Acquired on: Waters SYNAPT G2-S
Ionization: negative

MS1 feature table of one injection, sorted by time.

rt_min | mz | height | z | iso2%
6.54 | 116.035 | 3.6e3 | - | -
6.54 | 313.072 | 3.3e3 | - | -
6.54 | 437.181 | 1.4e3 | - | -
6.54 | 577.288 | 1.3e3 | - | -
6.54 | 243.033 | 1.2e3 | - | -
6.54 | 349.202 | 8.3e2 | - | -
6.54 | 517.317 | 8.1e2 | - | -
6.54 | 449.110 | 7.6e2 | - | -
6.54 | 342.137 | 5.9e2 | - | -
6.54 | 468.953 | 5.1e2 | - | -
6.54 | 311.150 | 5.1e2 | - | -
6.54 | 430.218 | 4.4e2 | - | -
6.56 | 955.458 | 2.7e3 | - | -
6.56 | 299.057 | 2.4e3 | - | -
6.56 | 373.224 | 2.3e3 | - | -
6.56 | 369.123 | 1.2e3 | - | -
6.56 | 367.050 | 1.1e3 | - | -
6.56 | 164.071 | 1.0e3 | - | -
6.56 | 457.208 | 8.2e2 | - | -
6.56 | 247.011 | 7.6e2 | - | -
6.56 | 242.140 | 7.4e2 | - | -
6.56 | 445.209 | 7.2e2 | - | -
6.56 | 499.178 | 7.0e2 | 1 | -
6.56 | 348.184 | 6.2e2 | - | -
6.56 | 501.286 | 5.7e2 | - | -
6.56 | 301.039 | 5.4e2 | - | -
6.56 | 519.059 | 4.9e2 | - | -
6.56 | 283.025 | 4.5e2 | - | -
6.58 | 215.129 | 3.6e3 | - | -
6.58 | 403.234 | 2.7e3 | - | -
6.58 | 239.165 | 2.5e3 | - | -
6.58 | 584.316 | 1.2e3 | - | -
6.58 | 291.000 | 1.0e3 | - | -
6.58 | 371.207 | 7.3e2 | - | -
6.58 | 314.053 | 6.6e2 | - | -
6.58 | 431.192 | 5.3e2 | - | -
6.58 | 339.055 | 4.8e2 | - | -
6.58 | 279.160 | 4.6e2 | - | -
6.58 | 499.079 | 4.0e2 | - | -
6.58 | 421.192 | 3.9e2 | - | -
6.58 | 536.251 | 3.8e2 | - | -
6.58 | 282.143 | 3.7e2 | - | -
6.59 | 356.153 | 4.7e3 | 1 | -
6.59 | 455.190 | 1.7e3 | - | -
6.59 | 507.153 | 1.5e3 | - | -
6.59 | 393.029 | 1.4e3 | 1 | -
6.59 | 316.123 | 1.1e3 | - | -
6.59 | 213.022 | 1.1e3 | - | -
6.59 | 647.346 | 9.4e2 | - | -
6.59 | 367.012 | 5.6e2 | - | -
6.59 | 333.150 | 4.8e2 | - | -
6.59 | 465.216 | 3.6e2 | - | -
6.62 | 364.998 | 3.0e3 | - | -
6.62 | 425.183 | 2.3e3 | - | -
6.62 | 199.133 | 1.9e3 | - | -
6.62 | 249.111 | 1.6e3 | - | -
6.62 | 162.023 | 1.4e3 | - | -
6.62 | 370.985 | 1.1e3 | - | -
6.62 | 209.118 | 1.0e3 | - | -
6.62 | 460.256 | 8.0e2 | - | -
6.62 | 373.186 | 6.6e2 | - | -
6.62 | 411.076 | 6.3e2 | - | -
6.62 | 393.193 | 6.2e2 | - | -
6.62 | 378.011 | 6.2e2 | - | -
6.62 | 369.192 | 4.0e2 | - | -
6.62 | 339.037 | 3.9e2 | - | -
6.62 | 264.124 | 3.9e2 | - | -
6.62 | 341.159 | 3.7e2 | - | -
6.62 | 236.130 | 3.6e2 | - | -
6.62 | 315.052 | 3.5e2 | - | -
6.64 | 497.077 | 3.6e3 | - | -
6.64 | 327.218 | 3.6e3 | - | -
6.64 | 269.140 | 2.8e3 | - | -
6.64 | 225.113 | 2.7e3 | - | -
6.64 | 346.170 | 2.4e3 | - | -
6.64 | 266.140 | 1.6e3 | - | -
6.64 | 269.176 | 1.5e3 | - | -
6.64 | 251.129 | 1.3e3 | - | -
6.64 | 413.183 | 1.1e3 | - | -
6.64 | 459.225 | 1.0e3 | - | -
6.64 | 257.176 | 9.3e2 | - | -
6.64 | 283.192 | 9.2e2 | - | -
6.64 | 388.181 | 7.5e2 | - | -
6.64 | 314.106 | 7.1e2 | - | -
6.64 | 449.145 | 5.8e2 | - | -
6.64 | 319.028 | 5.7e2 | - | -
6.64 | 307.118 | 4.9e2 | - | -
6.64 | 297.041 | 3.4e2 | - | -
6.66 | 270.172 | 3.5e3 | - | -
6.66 | 351.149 | 3.2e3 | - | -
6.66 | 345.229 | 2.3e3 | - | -
6.66 | 513.142 | 1.8e3 | 1 | -
6.66 | 358.133 | 1.4e3 | - | -
6.66 | 509.277 | 1.4e3 | - | -
6.66 | 362.070 | 1.1e3 | - | -
6.66 | 137.097 | 1.1e3 | - | -
6.66 | 367.213 | 7.4e2 | - | -
6.66 | 423.205 | 5.6e2 | - | -
6.66 | 469.209 | 5.0e2 | - | -
6.66 | 447.206 | 4.2e2 | - | -
6.66 | 341.198 | 3.7e2 | - | -
6.66 | 445.245 | 3.4e2 | - | -
6.67 | 431.136 | 5.4e3 | - | -
6.67 | 157.123 | 2.9e3 | - | -
6.67 | 271.154 | 1.6e3 | - | -
6.67 | 297.171 | 1.1e3 | - | -
6.67 | 451.161 | 1.1e3 | - | -
6.67 | 155.107 | 8.8e2 | - | -
6.67 | 421.162 | 8.4e2 | - | -
6.67 | 450.181 | 8.3e2 | - | -
6.67 | 365.163 | 8.2e2 | - | -
6.67 | 377.156 | 7.5e2 | - | -
6.67 | 259.028 | 7.5e2 | - | -
6.67 | 343.140 | 7.3e2 | - | -
6.67 | 519.060 | 5.7e2 | - | -
6.67 | 517.318 | 5.7e2 | - | -
6.67 | 285.170 | 5.1e2 | - | -
6.67 | 425.219 | 4.4e2 | - | -
6.67 | 373.261 | 4.3e2 | - | -
6.67 | 271.061 | 4.2e2 | - | -
6.67 | 360.186 | 4.2e2 | - | -
6.69 | 226.145 | 3.0e3 | - | -
6.69 | 379.144 | 2.3e3 | - | -
6.69 | 179.107 | 1.9e3 | - | -
6.69 | 281.140 | 1.6e3 | - | -
6.69 | 283.119 | 1.5e3 | - | -
6.69 | 483.219 | 1.1e3 | - | -
6.69 | 498.081 | 8.8e2 | - | -
6.69 | 317.034 | 5.5e2 | - | -
6.69 | 393.156 | 5.4e2 | - | -
6.69 | 463.196 | 3.8e2 | - | -
6.69 | 356.046 | 3.7e2 | - | -
6.69 | 365.199 | 3.7e2 | - | -
6.69 | 247.099 | 3.6e2 | - | -
6.71 | 238.108 | 3.2e3 | - | -
6.71 | 539.326 | 2.1e3 | - | -
6.71 | 581.298 | 1.8e3 | - | -
6.71 | 404.175 | 1.7e3 | - | -
6.71 | 267.160 | 1.5e3 | - | -
6.71 | 447.225 | 1.3e3 | - | -
6.71 | 263.129 | 1.1e3 | - | -
6.71 | 509.241 | 1.0e3 | - | -
6.71 | 456.224 | 6.5e2 | - | -
6.71 | 376.998 | 3.5e2 | - | -
6.72 | 212.129 | 6.2e3 | - | -
6.72 | 429.214 | 4.9e3 | 1 | -
6.72 | 265.144 | 2.9e3 | - | -
6.72 | 375.016 | 1.6e3 | 1 | -
6.72 | 464.184 | 1.4e3 | - | -
6.72 | 362.148 | 9.6e2 | - | -
6.72 | 313.119 | 9.6e2 | - | -
6.72 | 439.196 | 8.9e2 | - | -
6.72 | 472.985 | 6.3e2 | - | -
6.72 | 551.326 | 5.9e2 | - | -
6.72 | 139.113 | 5.4e2 | - | -
6.72 | 151.040 | 4.3e2 | - | -
6.72 | 255.067 | 3.4e2 | - | -
6.74 | 241.145 | 1.5e3 | - | -
6.74 | 385.088 | 1.1e3 | 1 | -
6.74 | 327.109 | 8.7e2 | - | -
6.74 | 294.173 | 7.8e2 | - | -
6.74 | 402.173 | 5.4e2 | - | -
6.74 | 527.045 | 5.4e2 | - | -
6.74 | 392.994 | 5.2e2 | - | -
6.74 | 539.251 | 4.5e2 | - | -
6.74 | 351.108 | 3.4e2 | - | -
6.76 | 1032.563 | 1.5e3 | 1 | -
6.76 | 298.055 | 1.2e3 | - | -
6.76 | 955.996 | 8.7e2 | 2 | -
6.76 | 294.171 | 8.6e2 | - | -
6.76 | 415.099 | 7.4e2 | - | -
6.76 | 666.319 | 7.0e2 | - | -
6.76 | 257.140 | 4.6e2 | - | -
6.76 | 180.912 | 3.8e2 | - | -
6.76 | 277.111 | 3.5e2 | - | -
6.78 | 268.156 | 3.1e3 | - | -
6.78 | 347.165 | 2.0e3 | - | -
6.78 | 279.124 | 1.4e3 | - | -
6.78 | 367.140 | 1.3e3 | - | -
6.78 | 397.060 | 1.1e3 | - | -
6.78 | 178.985 | 8.9e2 | - | -
6.78 | 113.024 | 7.8e2 | - | -
6.78 | 1033.564 | 7.7e2 | - | -
6.78 | 248.130 | 6.4e2 | - | -
6.78 | 368.153 | 6.4e2 | - | -
6.78 | 363.218 | 5.9e2 | - | -
6.78 | 260.990 | 3.6e2 | - | -
6.78 | 216.910 | 3.6e2 | - | -
6.78 | 191.074 | 3.5e2 | - | -
6.80 | 363.149 | 2.6e3 | - | -
6.80 | 299.096 | 1.7e3 | - | -
6.80 | 409.188 | 1.3e3 | - | -
6.80 | 345.156 | 1.3e3 | - | -
6.80 | 383.045 | 9.8e2 | - | -
6.80 | 377.176 | 9.4e2 | - | -
6.80 | 599.342 | 4.0e2 | - | -
6.82 | 415.234 | 3.2e3 | - | -
6.82 | 215.129 | 1.0e3 | - | -
6.82 | 308.151 | 5.9e2 | - | -
6.82 | 276.127 | 5.6e2 | - | -
6.82 | 441.214 | 5.5e2 | - | -
6.82 | 380.992 | 5.0e2 | - | -
6.82 | 301.203 | 5.0e2 | - | -
6.82 | 545.301 | 3.8e2 | - | -
6.82 | 339.183 | 3.5e2 | - | -
6.82 | 301.036 | 3.5e2 | - | -
6.84 | 341.162 | 4.8e3 | - | -
6.84 | 429.214 | 3.3e3 | 1 | -
6.84 | 487.307 | 3.0e3 | 1 | -
6.84 | 456.171 | 2.7e3 | 1 | -
6.84 | 501.324 | 2.0e3 | - | -
6.84 | 287.092 | 1.3e3 | - | -
6.84 | 241.018 | 1.1e3 | - | -
6.84 | 397.222 | 4.3e2 | - | -
6.86 | 330.139 | 2.7e3 | - | -
6.86 | 454.155 | 1.4e3 | - | -
6.86 | 162.023 | 1.2e3 | - | -
6.86 | 213.149 | 7.6e2 | - | -
6.87 | 515.303 | 4.5e3 | - | -
6.87 | 269.176 | 2.0e3 | - | -
6.87 | 457.209 | 1.1e3 | - | -
6.87 | 544.295 | 1.1e3 | - | -
6.87 | 356.154 | 9.8e2 | - | -
6.87 | 251.128 | 8.8e2 | - | -
6.87 | 169.123 | 7.2e2 | - | -
6.87 | 211.134 | 6.4e2 | - | -
6.87 | 403.252 | 5.3e2 | - | -
6.87 | 285.125 | 4.2e2 | - | -
6.87 | 503.303 | 4.2e2 | - | -
6.87 | 236.129 | 4.1e2 | - | -
6.87 | 374.163 | 3.9e2 | - | -
6.87 | 390.197 | 3.8e2 | - | -
6.87 | 489.322 | 3.5e2 | - | -
6.89 | 429.250 | 3.3e3 | 1 | -
6.89 | 547.241 | 2.5e3 | - | -
6.89 | 201.113 | 1.1e3 | - | -
6.89 | 955.457 | 1.0e3 | 1 | -
6.89 | 431.229 | 9.3e2 | - | -
6.89 | 475.270 | 8.0e2 | - | -
6.89 | 264.123 | 5.9e2 | - | -
6.89 | 602.229 | 5.0e2 | - | -
6.89 | 427.235 | 4.6e2 | - | -
6.89 | 167.107 | 4.5e2 | - | -
6.91 | 337.039 | 3.3e3 | - | -
6.91 | 331.177 | 2.1e3 | - | -
6.91 | 327.218 | 1.7e3 | 1 | -
6.91 | 300.125 | 1.7e3 | - | -
6.91 | 185.118 | 4.7e2 | - | -
6.91 | 287.150 | 3.8e2 | - | -
6.92 | 157.087 | 3.2e3 | - | -
6.92 | 283.155 | 1.7e3 | - | -
6.92 | 381.192 | 1.4e3 | 1 | -
6.92 | 376.997 | 1.0e3 | - | -
6.92 | 195.102 | 6.9e2 | - | -
6.92 | 463.203 | 6.9e2 | - | -
6.92 | 327.092 | 5.1e2 | - | -
6.92 | 317.071 | 4.8e2 | - | -
6.94 | 266.140 | 3.7e3 | - | -
6.94 | 525.036 | 2.5e3 | 1 | -
6.94 | 553.104 | 2.3e3 | - | -
6.94 | 347.165 | 2.1e3 | 1 | -
6.94 | 271.155 | 1.7e3 | - | -
6.94 | 319.123 | 1.1e3 | - | -
6.94 | 417.213 | 1.0e3 | - | -
6.94 | 310.167 | 9.0e2 | - | -
6.94 | 449.222 | 7.7e2 | - | -
6.94 | 291.036 | 6.6e2 | - | -
6.94 | 281.177 | 6.5e2 | - | -
6.94 | 348.187 | 4.8e2 | - | -
6.94 | 555.107 | 3.9e2 | - | -
6.94 | 297.041 | 3.8e2 | - | -
6.94 | 293.138 | 3.5e2 | - | -
6.94 | 473.152 | 3.4e2 | - | -
6.96 | 258.172 | 6.1e3 | - | -
6.96 | 319.176 | 2.6e3 | - | -
6.96 | 565.304 | 1.2e3 | 1 | -
6.96 | 269.082 | 7.2e2 | - | -
6.96 | 369.156 | 4.9e2 | - | -
6.96 | 498.292 | 4.8e2 | - | -
6.96 | 211.097 | 4.6e2 | - | -
6.96 | 267.091 | 4.1e2 | - | -
6.96 | 267.030 | 3.8e2 | - | -
6.99 | 275.005 | 4.9e3 | 1 | 12
6.99 | 547.242 | 2.6e3 | 1 | -
6.99 | 301.082 | 1.2e3 | - | -
6.99 | 349.202 | 9.1e2 | - | -
6.99 | 367.177 | 7.6e2 | - | -
6.99 | 346.987 | 6.1e2 | - | -
6.99 | 385.224 | 5.7e2 | - | -
6.99 | 361.166 | 5.5e2 | - | -
6.99 | 359.187 | 4.9e2 | - | -
6.99 | 351.219 | 4.5e2 | - | -
6.99 | 467.197 | 4.4e2 | - | -
7.00 | 401.219 | 5.9e3 | - | -
7.00 | 289.021 | 4.0e3 | 1 | -
7.00 | 485.292 | 3.1e3 | 1 | -
7.00 | 371.209 | 1.3e3 | - | -
7.00 | 393.156 | 7.4e2 | - | -
7.00 | 308.127 | 7.2e2 | - | -
7.00 | 249.113 | 5.2e2 | - | -
7.00 | 407.173 | 5.2e2 | - | -
7.00 | 388.179 | 4.1e2 | - | -
7.00 | 351.054 | 3.8e2 | - | -
7.00 | 391.151 | 3.6e2 | - | -
7.02 | 277.021 | 2.8e3 | 1 | -
7.02 | 387.202 | 1.2e3 | - | -
7.02 | 231.034 | 1.2e3 | - | -
7.02 | 268.119 | 7.8e2 | - | -
7.02 | 395.138 | 7.7e2 | - | -
7.02 | 113.024 | 6.9e2 | - | -
7.02 | 473.137 | 6.6e2 | - | -
7.02 | 310.108 | 6.2e2 | - | -
7.02 | 361.131 | 5.6e2 | - | -
7.02 | 554.108 | 5.4e2 | - | -
7.02 | 431.266 | 5.4e2 | - | -
7.02 | 311.113 | 4.8e2 | - | -
7.02 | 279.160 | 4.7e2 | - | -
7.02 | 473.146 | 4.7e2 | - | -
7.02 | 151.039 | 3.4e2 | - | -
7.04 | 363.019 | 3.4e3 | 1 | -
7.04 | 427.071 | 2.0e3 | 1 | -
7.04 | 361.003 | 2.0e3 | - | -
7.04 | 301.165 | 1.3e3 | - | -
7.04 | 283.062 | 1.2e3 | - | -
7.04 | 349.039 | 7.7e2 | - | -
7.04 | 443.229 | 7.3e2 | - | -
7.04 | 141.973 | 6.9e2 | - | -
7.04 | 473.253 | 6.8e2 | - | -
7.04 | 395.173 | 6.7e2 | - | -
7.04 | 281.046 | 5.5e2 | - | -
7.04 | 197.064 | 4.5e2 | - | -
7.04 | 293.106 | 4.4e2 | - | -
7.04 | 395.008 | 3.6e2 | - | -
7.04 | 362.164 | 3.5e2 | - | -
7.06 | 471.313 | 2.3e3 | 1 | -
7.06 | 285.171 | 1.1e3 | - | -
7.06 | 365.197 | 9.8e2 | - | -
7.06 | 353.198 | 9.2e2 | - | -
7.06 | 397.061 | 7.3e2 | - | -
7.06 | 251.095 | 6.8e2 | - | -
7.06 | 631.350 | 5.9e2 | - | -
7.06 | 503.303 | 4.9e2 | - | -
7.06 | 291.015 | 3.7e2 | - | -
7.06 | 222.114 | 3.5e2 | - | -
7.07 | 250.145 | 2.4e3 | - | -
7.07 | 208.074 | 1.8e3 | - | -
7.07 | 306.133 | 1.2e3 | - | -
7.07 | 653.265 | 7.5e2 | - | -
7.07 | 293.139 | 6.9e2 | - | -
7.07 | 323.151 | 6.2e2 | - | -
7.07 | 358.095 | 6.1e2 | - | -
7.07 | 178.984 | 5.5e2 | - | -
7.07 | 257.013 | 4.4e2 | - | -
7.07 | 500.228 | 3.9e2 | - | -
7.07 | 370.168 | 3.8e2 | - | -
7.09 | 417.212 | 1.6e3 | - | -
7.09 | 256.155 | 1.5e3 | - | -
7.09 | 207.139 | 9.9e2 | - | -
7.09 | 387.166 | 4.4e2 | - | -
7.11 | 514.286 | 5.5e3 | 1 | 12
7.11 | 328.123 | 4.2e3 | 1 | -
7.11 | 549.236 | 2.7e3 | - | -
7.11 | 288.001 | 2.6e3 | 1 | 12
7.11 | 487.307 | 2.3e3 | 1 | -
7.11 | 262.109 | 1.0e3 | - | -
7.11 | 175.039 | 5.5e2 | - | -
7.11 | 183.000 | 4.4e2 | - | -
7.11 | 421.101 | 3.7e2 | - | -
7.12 | 290.144 | 2.9e3 | 1 | -
7.12 | 471.313 | 2.3e3 | - | -
7.12 | 308.127 | 2.2e3 | - | -
7.12 | 254.997 | 1.4e3 | - | -
7.12 | 343.141 | 7.6e2 | - | -
7.12 | 367.012 | 7.6e2 | - | -
7.12 | 314.107 | 5.8e2 | - | -
7.12 | 309.206 | 5.2e2 | - | -
7.12 | 299.093 | 3.7e2 | - | -
7.14 | 267.066 | 5.3e3 | 1 | -
7.14 | 270.171 | 4.6e3 | - | -
7.14 | 252.043 | 1.3e3 | - | -
7.14 | 251.148 | 5.4e2 | - | -
7.14 | 195.046 | 5.2e2 | - | -
7.14 | 116.035 | 5.2e2 | - | -
7.14 | 321.133 | 4.4e2 | - | -
7.14 | 312.127 | 3.8e2 | - | -
7.17 | 451.271 | 4.0e3 | 1 | -
7.17 | 295.155 | 3.2e3 | 1 | -
7.17 | 264.124 | 2.4e3 | - | -
7.17 | 329.233 | 1.9e3 | 1 | -
7.17 | 411.203 | 1.4e3 | - | -
7.17 | 393.029 | 1.1e3 | - | -
7.17 | 314.053 | 7.8e2 | - | -
7.17 | 337.129 | 5.4e2 | - | -
7.17 | 223.040 | 3.7e2 | - | -
7.19 | 501.324 | 5.4e3 | 1 | -
7.19 | 195.139 | 3.5e3 | 1 | -
7.19 | 516.305 | 1.8e3 | - | -
7.19 | 496.275 | 7.2e2 | 1 | -
7.19 | 533.261 | 7.1e2 | - | -
7.19 | 415.200 | 4.7e2 | - | -
